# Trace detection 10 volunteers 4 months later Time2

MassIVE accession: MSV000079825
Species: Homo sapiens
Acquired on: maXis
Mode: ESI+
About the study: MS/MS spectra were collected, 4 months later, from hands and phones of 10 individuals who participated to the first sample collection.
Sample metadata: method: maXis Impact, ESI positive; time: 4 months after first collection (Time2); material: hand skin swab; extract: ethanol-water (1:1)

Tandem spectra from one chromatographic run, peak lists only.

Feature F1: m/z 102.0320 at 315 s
79.017	100
79.949	4
80.013	10
82.023	9
82.956	5
87.949	9
88.023	61
88.119	4
89.020	9
91.026	21
91.050	3
91.090	4
97.027	50
100.030	12

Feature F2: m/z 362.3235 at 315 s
109.099	4
120.103	9
137.058	3
160.958	6
183.172	27
195.088	4
204.082	3
217.188	4
255.261	3
257.139	4
258.157	4
275.145	4
276.163	4
284.198	4
316.257	4
317.178	4
317.274	4
318.309	4
325.243	3
360.176	5
360.223	3
362.326	100

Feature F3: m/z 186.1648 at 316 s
107.086	9
109.062	9
114.090	14
115.958	9
119.970	13
128.007	7
128.104	21
129.980	9
136.107	12
139.984	23
142.123	12
143.963	20
144.955	9
149.053	12
154.122	9
156.138	12
167.058	13
168.132	11
176.979	7
184.167	10
186.164	100

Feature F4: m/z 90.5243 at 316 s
79.017	34
79.172	15
79.539	10
88.003	45
88.020	100

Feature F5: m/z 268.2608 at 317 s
93.070	6
95.083	6
96.087	5
98.982	6
109.097	4
119.089	5
125.127	4
129.092	5
137.128	5
156.046	5
178.055	5
189.107	5
215.186	6
223.147	6
223.194	4
229.218	6
238.250	5
245.056	6
247.245	6
248.137	5
251.201	4
268.263	100

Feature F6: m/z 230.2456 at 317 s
86.992	2
111.073	19
123.076	13
137.084	16
169.158	14
175.146	7
198.830	13
199.159	25
199.192	10
206.933	18
211.170	22
212.245	18
215.090	14
218.163	8
230.245	100

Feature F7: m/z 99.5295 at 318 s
79.014	100

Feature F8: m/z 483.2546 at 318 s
109.062	6
137.058	6
155.111	6
160.960	8
184.218	7
238.097	6
239.127	8
257.136	10
264.041	7
275.152	7
281.984	6
361.130	15
362.135	6
379.146	25
380.151	10
397.161	14
402.165	16
420.164	9
438.220	6
481.260	10
481.738	9
483.256	100

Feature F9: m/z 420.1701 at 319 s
113.136	63
164.072	63
173.132	53
178.965	56
189.162	57
196.979	84
206.088	58
214.985	57
239.131	92
257.146	79
288.049	60
341.260	57
361.131	64
370.133	58
377.229	60
379.149	74
379.202	58
381.137	56
397.195	68
398.195	62
399.113	61
418.255	100

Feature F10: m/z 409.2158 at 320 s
83.087	13
95.083	14
109.097	15
110.087	8
166.974	14
179.978	9
183.175	19
184.170	9
227.069	8
239.124	8
244.979	8
245.116	9
279.204	9
367.152	100
368.157	20
369.148	10
370.153	8
376.146	9
385.155	12
386.168	13
407.209	11
409.220	75

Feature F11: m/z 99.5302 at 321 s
81.518	80
90.526	71
97.030	100

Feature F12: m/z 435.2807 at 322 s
95.089	23
109.102	18
111.077	18
121.038	62
127.076	20
143.104	17
171.114	20
201.127	19
225.135	19
229.158	17
260.995	24
263.137	19
310.167	17
338.948	19
355.705	26
367.152	100
368.149	20
405.232	19
413.163	25
417.270	57
418.264	17
433.250	48

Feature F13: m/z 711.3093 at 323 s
97.030	7
115.072	7
127.079	6
137.060	6
177.051	15
245.145	9
267.146	6
326.151	6
326.970	8
330.964	6
351.187	7
352.177	6
367.152	100
368.153	26
369.141	6
379.139	7
457.216	7
476.241	7
690.443	6
709.342	7
709.411	18
711.314	63

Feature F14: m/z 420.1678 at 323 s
167.112	36
175.117	34
177.114	44
178.093	32
178.976	47
182.166	35
239.127	32
242.081	36
257.138	50
318.286	49
319.287	32
341.269	49
342.143	37
355.134	33
378.702	33
379.146	100
380.139	49
396.216	37
399.221	43
413.236	37
415.134	42
418.266	46

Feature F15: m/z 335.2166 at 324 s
125.138	11
126.863	11
135.073	13
141.097	9
159.080	12
171.077	9
216.075	12
217.138	11
233.032	14
260.172	9
263.079	10
269.176	10
274.221	11
281.199	11
287.155	9
293.274	14
306.101	12
323.178	10
326.673	14
333.201	14
333.267	10
335.220	100

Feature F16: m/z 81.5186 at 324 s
79.016	100
79.519	33

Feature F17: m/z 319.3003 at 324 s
91.091	42
123.081	37
137.133	39
150.116	37
165.160	38
168.148	37
171.113	34
175.107	35
197.044	33
221.192	31
253.259	40
265.256	37
271.280	36
281.246	31
282.275	100
297.154	34
300.291	38
300.318	37
300.952	40
301.259	38
301.294	33
317.210	44

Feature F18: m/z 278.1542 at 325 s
81.070	18
95.084	98
96.084	19
98.981	13
109.097	35
110.103	23
112.019	23
128.016	100
151.149	22
155.981	29
161.055	27
167.084	25
171.080	22
175.112	20
209.042	11
243.207	18
253.871	18
261.146	24
261.207	11
265.220	11
270.154	18
278.157	46

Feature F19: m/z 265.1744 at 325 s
84.960	81
149.097	54
149.139	91
160.962	69
163.141	56
165.042	100
179.045	69
209.113	71
211.104	79
215.961	87
223.091	53
223.186	69
232.067	53
238.134	66
241.054	34
246.124	71
254.204	9
258.141	79
261.957	46
263.089	71

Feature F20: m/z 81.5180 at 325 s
79.019	100

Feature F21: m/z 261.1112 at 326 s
106.028	27
147.079	44
151.071	54
181.016	27
205.146	48
217.047	45
219.134	59
221.095	67
222.182	100
225.108	51
227.128	46
238.118	65
241.138	85
254.216	42
259.104	48
259.297	18

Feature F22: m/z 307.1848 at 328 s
89.059	25
93.074	23
95.047	23
99.078	29
100.107	22
118.027	36
123.116	31
151.074	24
186.979	24
192.114	26
196.098	22
209.053	24
215.183	23
220.902	23
227.059	23
247.064	25
248.245	30
278.280	26
291.197	43
292.195	34
305.158	23
307.184	100

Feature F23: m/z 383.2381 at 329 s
137.095	23
187.137	17
209.157	19
226.250	17
245.197	17
258.170	17
259.168	17
263.198	30
274.175	19
282.277	46
286.113	19
291.193	39
294.281	19
295.155	18
304.220	17
317.139	25
323.118	17
345.168	26
364.185	19
367.252	19
381.260	61
383.239	100

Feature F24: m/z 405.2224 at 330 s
93.068	19
119.056	20
145.104	26
150.065	20
239.078	22
243.070	19
243.175	20
259.171	20
270.166	21
299.138	19
327.257	22
337.104	100
338.111	40
362.129	23
367.158	66
371.084	20
372.247	19
394.202	23
395.238	19
397.743	22
403.294	30
405.223	49

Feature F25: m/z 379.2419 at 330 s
113.089	13
149.057	25
150.095	13
165.096	13
177.127	23
178.962	13
186.117	16
238.072	14
259.168	13
272.133	16
275.155	17
278.148	15
294.171	13
315.217	15
337.108	100
338.109	32
352.196	13
358.137	16
358.182	16
368.195	14
377.218	27
379.244	29

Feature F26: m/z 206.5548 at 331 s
105.032	97
105.106	5
106.053	11
125.981	16
149.067	7
160.094	5
160.990	44
162.988	5
175.009	10
179.001	20
179.023	7
186.043	12
187.929	14
195.049	100
195.104	11
195.182	11
196.098	11
197.010	35
197.097	7
199.004	10
204.053	21

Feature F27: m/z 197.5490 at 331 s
95.050	19
105.033	100
105.067	10
106.037	39
106.999	19
117.002	20
119.047	16
138.008	21
138.066	22
147.976	21
152.027	25
160.988	64
167.050	13
168.104	11
174.973	20
179.000	64
188.164	10
195.054	29

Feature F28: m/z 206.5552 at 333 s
84.958	16
88.104	18
105.033	100
125.983	16
150.136	15
160.990	38
161.995	28
166.955	12
173.040	19
174.091	15
178.996	29
184.191	20
186.987	18
189.831	21
195.047	73
196.051	15
196.124	21
197.014	44
197.091	21
198.185	18
204.056	26
204.104	19

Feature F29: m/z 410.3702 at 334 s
149.129	4
177.111	5
189.091	4
198.189	6
238.214	4
254.240	4
265.145	4
280.227	5
321.318	5
333.320	9
338.339	11
339.332	7
348.325	13
350.343	7
358.311	6
367.359	12
369.137	8
376.319	24
377.323	18
393.344	7
407.161	4
410.373	100

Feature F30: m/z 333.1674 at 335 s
105.073	12
138.132	8
145.109	9
149.061	27
153.044	9
169.107	9
199.229	10
203.182	8
211.150	8
232.270	10
241.122	9
253.213	100
254.217	22
255.213	8
258.105	8
267.031	9
267.074	14
270.195	11
273.197	8
282.174	11
303.075	14
312.145	8
